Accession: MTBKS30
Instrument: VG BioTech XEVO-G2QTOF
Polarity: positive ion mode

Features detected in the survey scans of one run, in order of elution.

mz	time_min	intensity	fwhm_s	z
143.040	4.00	1.4e2	6	-
857.309	4.00	1.3e2	4	-
857.360	4.03	2.1e2	5	-
322.147	4.03	1.5e2	17	-
147.118	4.03	1.5e2	6	-
341.070	4.03	1.5e2	3	-
652.246	4.04	4.5e2	4	1
355.111	4.04	3.0e2	5	-
169.976	4.04	2.6e2	6	-
917.256	4.04	2.1e2	4	-
855.303	4.04	1.8e2	3	-
572.276	4.04	4.7e2	3	-
227.165	4.04	4.4e2	6	-
129.126	4.04	2.9e2	2	-
839.322	4.04	2.5e2	2	-
413.181	4.04	1.5e2	4	-
188.958	4.04	1.3e2	6	-
183.196	4.05	1.6e2	3	-
516.187	4.05	1.6e2	4	-
224.163	4.05	1.4e2	7	-
373.135	4.05	1.3e2	11	-
228.173	4.05	1.2e2	4	-
153.122	4.06	1.2e2	5	-
648.215	4.07	1.4e2	3	-
302.042	4.08	3.7e2	9	-
306.057	4.08	2.3e2	4	-
145.052	4.08	1.3e2	7	-
518.021	4.09	1.9e2	8	-
371.196	4.11	2.1e2	8	-
137.095	4.11	2.0e2	7	-
606.274	4.13	2.7e2	7	-
182.983	4.13	2.5e2	14	-
839.293	4.17	2.9e2	7	-
447.084	4.17	2.0e2	8	-
627.154	4.17	1.6e2	8	-
141.957	4.17	1.5e2	8	-
644.169	4.18	2.1e2	4	-
448.093	4.18	1.8e2	7	-
184.983	4.18	1.7e2	11	-
549.179	4.19	2.6e2	6	-
614.190	4.19	2.1e2	3	-
125.096	4.19	1.4e2	12	-
821.293	4.20	2.9e2	7	-
466.092	4.20	1.5e2	5	-
181.119	4.20	1.4e2	5	-
221.154	4.20	1.4e2	9	-
224.165	4.20	1.3e2	4	-
191.106	4.21	2.5e2	3	-
205.121	4.21	1.9e2	8	-
823.296	4.21	1.8e2	6	-
147.932	4.21	1.4e2	7	-
163.113	4.22	3.1e2	5	-
414.238	4.23	4.6e2	3	-
110.017	4.23	3.1e2	3	-
549.159	4.23	1.9e2	5	-
527.189	4.23	1.7e2	8	-
209.115	4.23	1.6e2	7	-
102.012	4.23	1.3e2	10	-
596.198	4.23	1.2e2	10	-
625.187	4.24	4.1e2	5	-
301.033	4.24	3.7e2	4	-
357.098	4.24	3.2e2	3	-
636.246	4.25	3.6e2	4	-
127.038	4.25	2.0e2	9	-
176.150	4.25	1.6e2	8	-
357.088	4.25	1.3e2	7	-
109.103	4.26	1.8e2	9	-
109.099	4.26	1.4e2	12	-
151.111	4.30	3.8e2	4	-
197.116	4.30	3.0e2	6	-
695.278	4.30	2.2e2	6	-
225.146	4.30	2.0e2	8	-
387.204	4.30	1.9e2	8	-
193.158	4.30	1.8e2	5	-
322.148	4.30	1.4e2	11	-
611.159	4.31	4.5e2	6	-
355.102	4.31	4.2e2	8	-
251.129	4.31	3.9e2	9	-
130.963	4.31	2.5e2	13	-
237.147	4.31	1.6e2	11	-
656.175	4.31	1.5e2	3	-
401.158	4.33	4.4e2	2	-
785.197	4.33	2.3e2	3	-
186.957	4.33	1.8e2	9	-
128.950	4.35	2.8e2	11	-
652.250	4.35	1.7e2	11	-
143.041	4.35	1.3e2	10	-
620.239	4.35	1.3e2	10	-
121.100	4.35	1.3e2	4	-
410.164	4.36	4.3e2	2	-
173.132	4.36	4.0e2	5	-
688.271	4.36	3.4e2	5	-
353.197	4.36	1.6e2	7	-
135.083	4.36	1.3e2	6	-
515.230	4.36	1.2e2	8	-
163.148	4.38	2.5e2	5	-
622.230	4.38	1.8e2	5	1
107.084	4.38	1.7e2	13	-
182.990	4.38	1.4e2	8	-
563.192	4.39	4.4e2	8	-
